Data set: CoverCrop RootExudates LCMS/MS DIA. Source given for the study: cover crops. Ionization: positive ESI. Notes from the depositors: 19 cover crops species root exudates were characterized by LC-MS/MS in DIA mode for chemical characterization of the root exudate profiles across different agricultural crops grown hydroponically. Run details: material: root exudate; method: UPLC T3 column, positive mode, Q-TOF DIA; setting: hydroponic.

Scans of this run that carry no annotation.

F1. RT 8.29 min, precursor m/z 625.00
INTENSE (above 50% of base peak) | 123.081; 335.219; 391.244; 401.173; 573.302
MODERATE (15-50%) | 333.205; 339.179; 377.230; 447.270; 485.251

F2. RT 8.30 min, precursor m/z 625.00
INTENSE (above 50% of base peak) | 391.244; 485.251; 573.303
MODERATE (15-50%) | 123.081; 333.205; 335.219; 377.231; 393.226; 447.269; 449.285

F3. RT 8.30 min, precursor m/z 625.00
INTENSE (above 50% of base peak) | 485.251; 573.302
MODERATE (15-50%) | 119.086; 123.081; 335.219; 377.231; 391.246; 411.200; 447.270; 486.255

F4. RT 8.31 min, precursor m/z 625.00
INTENSE (above 50% of base peak) | 485.251
MODERATE (15-50%) | 123.081; 335.219; 391.245; 393.225; 411.200; 447.270; 449.285; 486.255; 573.304

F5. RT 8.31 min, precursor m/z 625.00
INTENSE (above 50% of base peak) | 123.081; 335.219; 391.244; 485.251
MODERATE (15-50%) | 119.086; 393.226; 411.200; 447.269; 449.285; 573.302

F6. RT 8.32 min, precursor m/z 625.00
INTENSE (above 50% of base peak) | 123.081; 335.219; 391.244; 447.270; 485.252
MODERATE (15-50%) | 119.086; 377.231; 411.200; 463.266; 509.308

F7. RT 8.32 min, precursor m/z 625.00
INTENSE (above 50% of base peak) | 119.086; 123.081; 335.219; 391.245; 405.261; 411.201; 447.271; 463.265; 485.252
MODERATE (15-50%) | 377.232

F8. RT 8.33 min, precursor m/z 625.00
INTENSE (above 50% of base peak) | 121.101; 123.081; 279.094; 333.204; 335.219; 391.245; 407.243; 447.270; 449.285; 617.330

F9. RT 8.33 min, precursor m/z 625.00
INTENSE (above 50% of base peak) | 123.081; 391.244; 617.330
MODERATE (15-50%) | 265.107; 279.094; 335.218; 407.240; 447.269; 449.286; 618.333

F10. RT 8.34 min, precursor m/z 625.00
INTENSE (above 50% of base peak) | 617.330
MODERATE (15-50%) | 123.081; 265.107; 335.219; 391.245; 393.229; 407.244; 447.271; 529.278; 618.334

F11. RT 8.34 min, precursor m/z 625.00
INTENSE (above 50% of base peak) | 617.330
MODERATE (15-50%) | 123.081; 265.107; 335.219; 391.244; 447.271; 449.287; 521.306; 529.278; 618.334

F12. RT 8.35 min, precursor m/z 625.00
INTENSE (above 50% of base peak) | 529.277; 617.330
MODERATE (15-50%) | 123.081; 265.107; 335.219; 391.245; 447.272; 449.281; 497.237; 618.334

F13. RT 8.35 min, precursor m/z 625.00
INTENSE (above 50% of base peak) | 529.277
MODERATE (15-50%) | 119.086; 123.080; 265.107; 335.217; 391.244; 447.269; 497.237; 530.280; 617.330

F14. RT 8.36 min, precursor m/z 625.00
INTENSE (above 50% of base peak) | 529.278
MODERATE (15-50%) | 123.081; 265.108; 335.218; 391.245; 447.271; 497.237; 530.281; 617.329
FAINT (below 15%) | 228.233

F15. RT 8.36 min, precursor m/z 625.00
INTENSE (above 50% of base peak) | 529.277
MODERATE (15-50%) | 123.081; 228.233; 265.108; 335.219; 391.245; 447.271; 497.238; 530.281
FAINT (below 15%) | 119.086

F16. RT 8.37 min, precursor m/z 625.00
INTENSE (above 50% of base peak) | 228.233; 529.277
MODERATE (15-50%) | 119.085; 123.080; 265.108; 310.311; 391.244; 447.270; 497.237; 530.280

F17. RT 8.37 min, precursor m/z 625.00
INTENSE (above 50% of base peak) | 228.233; 529.277
MODERATE (15-50%) | 123.081; 265.108; 310.311; 327.169; 391.245; 412.322; 447.272; 497.237

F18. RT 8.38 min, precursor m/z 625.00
INTENSE (above 50% of base peak) | 123.081; 228.233; 412.321; 529.278
MODERATE (15-50%) | 265.107; 327.169; 335.218; 391.244; 397.185; 447.272

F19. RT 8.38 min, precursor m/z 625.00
INTENSE (above 50% of base peak) | 123.081; 228.232; 265.108; 391.246; 412.321
MODERATE (15-50%) | 327.168; 335.220; 393.227; 397.185; 447.270

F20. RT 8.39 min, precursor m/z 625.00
INTENSE (above 50% of base peak) | 123.081; 265.109; 391.245; 393.230; 412.321; 573.304
MODERATE (15-50%) | 228.233; 235.131; 335.219; 447.271

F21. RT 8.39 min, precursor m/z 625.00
INTENSE (above 50% of base peak) | 573.304
MODERATE (15-50%) | 123.081; 235.131; 265.108; 335.218; 391.244; 393.223; 412.321; 447.270; 574.306

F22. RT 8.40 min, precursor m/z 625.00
INTENSE (above 50% of base peak) | 573.304
MODERATE (15-50%) | 123.081; 207.066; 265.107; 335.219; 391.245; 393.228; 429.189; 447.270; 574.307

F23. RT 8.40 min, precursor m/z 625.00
INTENSE (above 50% of base peak) | 573.303
MODERATE (15-50%) | 123.081; 393.228; 429.189; 574.307
FAINT (below 15%) | 207.066; 265.108; 335.219; 391.246; 447.268

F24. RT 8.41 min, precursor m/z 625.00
INTENSE (above 50% of base peak) | 573.304
MODERATE (15-50%) | 123.081; 429.189; 574.307
FAINT (below 15%) | 207.066; 265.109; 335.220; 391.246; 393.226; 447.268

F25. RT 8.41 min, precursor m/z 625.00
INTENSE (above 50% of base peak) | 573.304
MODERATE (15-50%) | 123.081; 207.066; 429.190; 574.307
FAINT (below 15%) | 149.024; 265.108; 335.220; 361.234; 447.270

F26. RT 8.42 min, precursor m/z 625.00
INTENSE (above 50% of base peak) | 429.190; 573.304
MODERATE (15-50%) | 123.081; 207.066; 265.108; 447.269; 574.307
FAINT (below 15%) | 149.024; 347.220; 391.245

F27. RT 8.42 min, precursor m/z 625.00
INTENSE (above 50% of base peak) | 429.190; 573.303
MODERATE (15-50%) | 123.081; 149.024; 207.066; 265.108; 391.246; 447.269; 574.306; 621.415

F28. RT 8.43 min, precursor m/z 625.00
INTENSE (above 50% of base peak) | 123.081; 207.065; 429.189; 497.237; 573.303; 621.414
MODERATE (15-50%) | 265.108; 391.245; 447.270; 617.331

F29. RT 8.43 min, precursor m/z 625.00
INTENSE (above 50% of base peak) | 123.081; 497.238; 617.330; 621.417
MODERATE (15-50%) | 207.066; 347.221; 361.234; 391.245; 429.190; 573.303

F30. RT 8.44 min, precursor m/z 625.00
INTENSE (above 50% of base peak) | 617.330
MODERATE (15-50%) | 123.081; 207.066; 347.219; 361.234; 391.244; 447.269; 497.236; 618.333; 621.416

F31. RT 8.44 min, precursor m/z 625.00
INTENSE (above 50% of base peak) | 617.329
MODERATE (15-50%) | 123.081; 618.333; 621.417
FAINT (below 15%) | 279.096; 347.219; 391.245; 429.190; 497.235; 619.336

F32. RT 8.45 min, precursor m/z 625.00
INTENSE (above 50% of base peak) | 617.330
MODERATE (15-50%) | 618.334; 621.417
FAINT (below 15%) | 105.070; 123.081; 347.219; 391.245; 429.190; 497.236; 619.338

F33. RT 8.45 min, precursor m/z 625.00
INTENSE (above 50% of base peak) | 617.329
MODERATE (15-50%) | 429.189; 618.333; 621.417
FAINT (below 15%) | 123.081; 347.219; 361.234; 391.245; 595.345; 619.337

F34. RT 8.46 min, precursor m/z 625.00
INTENSE (above 50% of base peak) | 617.330
MODERATE (15-50%) | 429.189; 618.333; 621.417
FAINT (below 15%) | 123.081; 347.219; 391.244; 423.199; 619.336; 622.420

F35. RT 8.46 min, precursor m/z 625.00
INTENSE (above 50% of base peak) | 617.330
MODERATE (15-50%) | 347.220; 423.199; 429.189; 618.334; 621.417
FAINT (below 15%) | 123.081; 361.235; 391.245; 622.421

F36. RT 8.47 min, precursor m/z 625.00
INTENSE (above 50% of base peak) | 423.200; 617.330; 621.418
MODERATE (15-50%) | 123.081; 347.219; 361.235; 391.245; 429.189; 618.334; 622.421

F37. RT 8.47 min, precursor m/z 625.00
INTENSE (above 50% of base peak) | 423.199; 617.330; 621.418
MODERATE (15-50%) | 123.080; 276.102; 347.219; 361.235; 424.204; 429.190; 622.421

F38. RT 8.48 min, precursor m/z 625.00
INTENSE (above 50% of base peak) | 423.199; 621.417
MODERATE (15-50%) | 123.081; 276.102; 347.220; 361.235; 424.202; 617.330; 622.421
FAINT (below 15%) | 391.244

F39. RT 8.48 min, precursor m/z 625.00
INTENSE (above 50% of base peak) | 423.200; 621.418
MODERATE (15-50%) | 123.081; 276.103; 347.219; 361.235; 424.202; 622.422
FAINT (below 15%) | 105.070; 391.245

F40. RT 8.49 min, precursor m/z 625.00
INTENSE (above 50% of base peak) | 276.102; 423.200; 621.418
MODERATE (15-50%) | 123.081; 361.234; 424.202; 622.422
FAINT (below 15%) | 105.071; 133.088; 347.219

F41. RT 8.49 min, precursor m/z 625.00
INTENSE (above 50% of base peak) | 423.199; 621.417
MODERATE (15-50%) | 123.081; 133.088; 276.102; 361.235; 622.421
FAINT (below 15%) | 105.070; 347.219; 391.244

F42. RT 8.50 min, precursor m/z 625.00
INTENSE (above 50% of base peak) | 621.419
MODERATE (15-50%) | 123.081; 276.102; 361.236; 423.200; 622.422
FAINT (below 15%) | 105.070; 133.089; 311.129; 429.190

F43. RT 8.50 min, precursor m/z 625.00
INTENSE (above 50% of base peak) | 621.418
MODERATE (15-50%) | 123.081; 276.102; 305.111; 311.128; 361.235; 423.199; 429.189; 622.422
FAINT (below 15%) | 599.266

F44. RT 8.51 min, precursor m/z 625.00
INTENSE (above 50% of base peak) | 621.418
MODERATE (15-50%) | 123.081; 305.110; 311.127; 423.200; 429.188; 622.421
FAINT (below 15%) | 105.070; 361.234; 599.265

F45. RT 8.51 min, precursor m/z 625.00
INTENSE (above 50% of base peak) | 423.199; 621.418
MODERATE (15-50%) | 123.081; 305.109; 311.127; 361.235; 599.265; 622.422
FAINT (below 15%) | 429.190; 430.223

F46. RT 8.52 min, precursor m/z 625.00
INTENSE (above 50% of base peak) | 423.199; 621.418
MODERATE (15-50%) | 105.070; 123.081; 305.109; 311.127; 430.224; 599.264; 622.421
FAINT (below 15%) | 361.235

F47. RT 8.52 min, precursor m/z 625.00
INTENSE (above 50% of base peak) | 423.199; 621.417
MODERATE (15-50%) | 105.070; 123.081; 305.110; 311.127; 424.201; 430.224; 599.264; 622.421

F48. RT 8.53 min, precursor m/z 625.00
INTENSE (above 50% of base peak) | 423.199; 621.418
MODERATE (15-50%) | 105.070; 123.081; 133.088; 305.110; 311.127; 599.264; 622.421
FAINT (below 15%) | 424.202

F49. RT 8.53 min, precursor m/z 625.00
INTENSE (above 50% of base peak) | 423.199; 621.417
MODERATE (15-50%) | 105.070; 123.081; 133.088; 305.110; 311.127; 547.343; 622.421
FAINT (below 15%) | 599.264

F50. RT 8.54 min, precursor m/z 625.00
INTENSE (above 50% of base peak) | 621.418
MODERATE (15-50%) | 105.070; 123.081; 133.089; 305.110; 311.128; 423.200; 452.238; 547.343; 622.421

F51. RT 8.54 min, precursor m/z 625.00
INTENSE (above 50% of base peak) | 621.417
MODERATE (15-50%) | 105.070; 123.081; 133.089; 311.127; 423.199; 452.238; 452.739; 547.343; 622.420

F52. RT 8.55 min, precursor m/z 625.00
INTENSE (above 50% of base peak) | 200.201; 452.237; 621.417
MODERATE (15-50%) | 105.070; 123.081; 311.127; 314.284; 452.739; 547.342; 622.421

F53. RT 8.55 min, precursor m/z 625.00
INTENSE (above 50% of base peak) | 200.201; 621.417
MODERATE (15-50%) | 105.070; 123.081; 314.285; 452.238; 452.739; 547.343; 622.420
FAINT (below 15%) | 311.128

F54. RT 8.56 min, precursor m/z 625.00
INTENSE (above 50% of base peak) | 200.202
MODERATE (15-50%) | 452.238; 621.418
FAINT (below 15%) | 88.076; 102.092; 105.070; 133.088; 201.205; 314.285; 547.343

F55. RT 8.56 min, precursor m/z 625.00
INTENSE (above 50% of base peak) | 200.201
MODERATE (15-50%) | 621.417
FAINT (below 15%) | 88.076; 102.092; 105.070; 133.088; 201.204; 452.237; 474.250; 547.342

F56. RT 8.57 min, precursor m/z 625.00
INTENSE (above 50% of base peak) | 200.201
MODERATE (15-50%) | 88.076; 201.205; 474.251
FAINT (below 15%) | 102.092; 105.070; 330.337; 474.753; 547.343; 621.417

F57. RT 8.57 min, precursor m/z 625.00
INTENSE (above 50% of base peak) | 200.201
MODERATE (15-50%) | 88.076; 330.337; 474.251
FAINT (below 15%) | 102.092; 105.070; 201.204; 474.753; 547.343; 621.416

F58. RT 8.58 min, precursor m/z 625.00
INTENSE (above 50% of base peak) | 200.201
MODERATE (15-50%) | 330.337; 474.251; 474.753
FAINT (below 15%) | 88.076; 102.092; 105.070; 201.205; 423.199; 621.417

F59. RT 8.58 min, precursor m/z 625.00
INTENSE (above 50% of base peak) | 200.201
MODERATE (15-50%) | 330.337; 423.199; 474.251; 474.753
FAINT (below 15%) | 88.076; 102.092; 105.070; 201.205; 621.416

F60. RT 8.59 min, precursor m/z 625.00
INTENSE (above 50% of base peak) | 200.201; 330.337
MODERATE (15-50%) | 105.070; 423.200; 474.251; 474.753; 496.264; 496.765; 547.342
FAINT (below 15%) | 88.076
